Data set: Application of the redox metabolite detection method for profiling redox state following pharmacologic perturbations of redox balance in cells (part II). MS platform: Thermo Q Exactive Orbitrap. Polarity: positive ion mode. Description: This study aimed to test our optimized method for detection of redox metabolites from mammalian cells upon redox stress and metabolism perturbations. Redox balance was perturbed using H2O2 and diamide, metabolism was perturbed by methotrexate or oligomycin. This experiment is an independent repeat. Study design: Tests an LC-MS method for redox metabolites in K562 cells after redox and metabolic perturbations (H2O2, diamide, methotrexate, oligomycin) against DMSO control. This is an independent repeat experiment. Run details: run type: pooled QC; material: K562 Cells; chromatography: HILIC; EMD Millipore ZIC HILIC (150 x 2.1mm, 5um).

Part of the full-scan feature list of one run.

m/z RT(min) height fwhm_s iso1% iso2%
750.539 1.67 1.2e6 11 51 -
464.373 1.67 1.1e6 11 33 -
610.183 1.67 1.1e6 13 62 40
766.535 1.67 1.0e6 11 39 -
748.523 1.67 9.7e5 11 48 -
792.551 1.67 7.7e5 11 52 -
768.550 1.67 7.3e5 13 48 -
716.520 1.67 7.1e5 13 60 -
184.073 1.67 6.7e5 15 - -
764.521 1.67 6.5e5 9 - -
774.633 1.67 5.1e5 17 - -
722.509 1.67 4.4e5 11 47 -
790.568 1.67 4.3e5 13 64 -
804.552 1.67 4.1e5 11 - -
790.533 1.67 4.0e5 11 50 -
740.521 1.67 3.8e5 13 46 -
536.503 1.67 3.7e5 9 - -
862.628 1.67 3.6e5 9 44 -
860.614 1.67 3.6e5 11 52 -
794.565 1.67 3.6e5 13 - -
778.537 1.67 3.4e5 9 49 -
702.538 1.67 3.3e5 13 - -
856.581 1.67 3.1e5 11 - -
690.505 1.67 3.0e5 13 56 -
539.523 1.67 3.0e5 9 - -
742.535 1.67 2.9e5 11 - -
770.565 1.67 2.9e5 13 - -
830.566 1.67 2.7e5 11 - -
854.567 1.67 2.5e5 11 - -
904.588 1.67 2.3e5 9 - -
674.510 1.67 2.3e5 11 - -
882.600 1.67 1.9e5 9 - -
86.951 1.67 1.9e5 11 - -
764.556 1.67 1.9e5 11 - -
89.842 1.67 1.8e5 11 - -
760.583 1.70 8.9e7 15 47 12
786.599 1.70 3.7e7 13 50 25
732.552 1.70 3.3e7 15 45 20
758.567 1.70 2.0e7 13 45 -
706.537 1.70 8.9e6 15 44 11
784.583 1.70 6.0e6 13 52 -
782.567 1.70 6.0e6 13 50 -
746.604 1.70 5.9e6 15 45 12
718.572 1.70 3.0e6 15 55 -
84.508 1.70 3.0e6 11 - -
744.589 1.70 3.0e6 17 53 -
746.567 1.70 2.7e6 15 53 15
704.522 1.70 2.7e6 11 42 -
84.507 1.70 2.4e6 11 - -
814.630 1.70 2.4e6 15 47 21
730.537 1.70 2.3e6 13 41 -
780.551 1.70 2.0e6 13 45 -
678.505 1.70 1.8e6 13 40 -
812.614 1.70 1.7e6 13 56 -
772.582 1.70 1.4e6 15 60 -
718.536 1.70 1.4e6 15 54 -
536.165 1.70 1.3e6 11 37 33
84.620 1.70 1.3e6 15 - -
774.597 1.70 1.3e6 15 50 -
772.619 1.70 1.2e6 15 45 -
756.552 1.70 1.2e6 13 54 -
87.399 1.70 1.2e6 13 - -
716.557 1.70 1.2e6 13 53 -
692.556 1.70 1.1e6 13 41 -
81.394 1.70 1.1e6 11 - -
338.341 1.70 1.1e6 28 30 -
84.619 1.70 1.0e6 15 - -
87.398 1.70 9.4e5 13 - -
770.602 1.70 8.7e5 13 50 -
766.571 1.70 8.6e5 13 62 -
81.393 1.70 8.4e5 13 - -
690.541 1.70 8.2e5 13 38 -
684.202 1.70 7.6e5 13 64 49
720.551 1.70 6.9e5 15 45 -
84.285 1.70 6.6e5 11 - -
742.572 1.70 6.4e5 11 35 -
754.534 1.70 5.7e5 15 52 -
87.511 1.70 5.4e5 13 - -
776.580 1.70 5.1e5 11 - -
84.283 1.70 5.0e5 11 - -
800.614 1.70 4.8e5 11 43 -
81.506 1.70 4.7e5 11 - -
87.509 1.70 4.2e5 13 - -
820.619 1.70 3.8e5 11 57 -
818.604 1.70 3.8e5 13 67 -
81.504 1.70 3.2e5 11 - -
840.644 1.70 3.0e5 15 63 -
78.504 1.70 2.9e5 13 - -
692.520 1.70 2.8e5 11 - -
664.527 1.70 2.7e5 9 - -
84.732 1.70 2.6e5 13 - -
84.730 1.70 2.5e5 13 - -
842.659 1.70 2.4e5 13 46 -
700.526 1.70 2.3e5 13 - -
78.502 1.70 2.2e5 13 - -
700.570 1.70 2.1e5 13 - -
87.623 1.70 2.1e5 11 - -
125.000 1.70 1.9e5 11 - -
82.956 1.70 1.8e5 11 - -
393.285 1.74 1.5e7 13 21 3
449.348 1.74 9.5e6 13 25 4
421.317 1.74 9.2e6 13 23 3
703.573 1.74 8.6e6 15 41 10
376.259 1.74 5.3e6 13 22 3
701.557 1.74 2.0e6 15 40 -
720.587 1.74 1.3e6 19 47 11
811.665 1.74 7.3e5 15 45 -
813.682 1.74 5.9e5 19 51 -
675.542 1.74 5.8e5 13 38 -
729.590 1.74 4.0e5 9 - -
785.648 1.74 3.7e5 15 - -
731.604 1.74 3.7e5 15 - -
758.220 1.74 3.5e5 17 71 61
689.558 1.74 3.2e5 13 - -
78.174 1.74 2.5e5 13 - -
78.173 1.74 2.0e5 13 - -
505.411 1.74 1.8e5 13 - -
401.341 1.74 1.8e5 9 - -
442.037 1.77 2.3e6 11 21 -
460.269 1.77 1.5e6 15 32 -
470.068 1.77 1.4e6 11 18 -
415.211 1.77 8.0e5 15 30 -
432.237 1.77 6.9e5 15 - -
760.640 1.77 3.8e5 17 - -
832.240 1.77 2.0e5 11 - -
749.616 1.77 1.7e5 11 - -
84.509 1.81 2.1e6 11 - -
428.021 1.81 5.9e5 11 - -
488.300 1.81 5.1e5 15 - -
304.175 1.81 3.1e5 13 - -
502.040 1.81 3.1e5 9 - -
456.052 1.81 2.6e5 13 - -
474.009 1.81 2.5e5 11 - -
119.085 1.81 2.3e5 32 - -
787.662 1.81 2.0e5 9 - -
585.270 1.81 1.9e5 9 - -
522.355 1.85 5.0e5 19 27 -
345.274 1.85 1.9e5 9 - -
798.538 1.85 1.9e5 26 - -
524.371 1.88 8.3e5 17 34 -
139.123 1.92 2.8e6 19 - -
496.339 1.92 1.0e6 17 24 -
74.096 1.95 1.4e7 9 5 -
113.060 1.95 2.3e5 11 - -
380.163 1.99 1.2e8 11 20 4
335.105 1.99 4.2e7 11 18 5
160.043 1.99 2.6e7 9 7 5
176.070 1.99 9.9e6 11 10 -
408.194 1.99 5.1e6 11 22 4
357.087 1.99 3.7e6 11 17 -
114.037 1.99 1.4e6 11 - -
373.061 1.99 1.1e6 11 - -
352.132 1.99 1.0e6 11 - -
307.110 1.99 5.6e5 11 12 -
91.054 1.99 3.1e5 9 - -
393.158 1.99 2.7e5 6 - -
112.076 1.99 2.2e5 22 - -
145.170 1.99 1.9e5 98 - -
74.096 2.03 1.3e7 9 - -
380.189 2.03 7.3e5 11 - -
379.069 2.03 3.6e5 9 - -
432.280 2.03 2.0e5 9 - -
423.205 2.03 1.9e5 9 - -
309.126 2.06 2.3e6 11 15 -
343.295 2.06 4.2e5 15 23 -
244.190 2.06 3.6e5 11 - -
226.180 2.06 3.4e5 28 - -
388.254 2.10 2.1e5 9 - -
344.227 2.13 2.5e5 11 - -
74.096 2.17 1.1e7 13 - -
300.201 2.17 2.9e5 11 - -
283.175 2.21 1.8e5 9 - -
239.149 2.24 9.4e5 9 - -
573.237 2.24 9.2e5 7 - -
528.180 2.24 6.6e5 9 - -
284.206 2.24 3.2e5 9 - -
256.175 2.24 2.5e5 9 - -
353.120 2.24 1.9e5 76 - -
195.123 2.32 1.2e6 17 9 -
240.180 2.35 2.1e5 20 - -
74.096 2.42 9.7e6 22 - -
130.159 2.53 2.0e6 57 - -
194.081 2.64 3.8e5 15 - -
74.096 2.68 8.1e6 9 - -
151.096 2.68 8.7e5 13 5 -
168.123 2.68 2.3e5 13 - -
72.044 2.71 3.9e5 9 - -
298.096 2.75 4.5e6 15 10 5
136.062 2.79 1.9e5 17 - -
175.119 2.82 7.0e7 13 6 -
130.061 2.82 1.4e7 13 4 -
248.208 2.82 2.2e6 15 12 -
176.116 2.82 1.1e6 13 7 -
72.044 2.82 1.0e6 11 - -
197.101 2.82 3.5e5 15 - -
220.177 2.82 2.2e5 13 - -
131.058 2.82 1.8e5 13 - -
79.021 2.86 6.3e6 9 - -
74.096 2.93 1.0e7 15 - -
130.159 2.93 2.0e6 13 - -
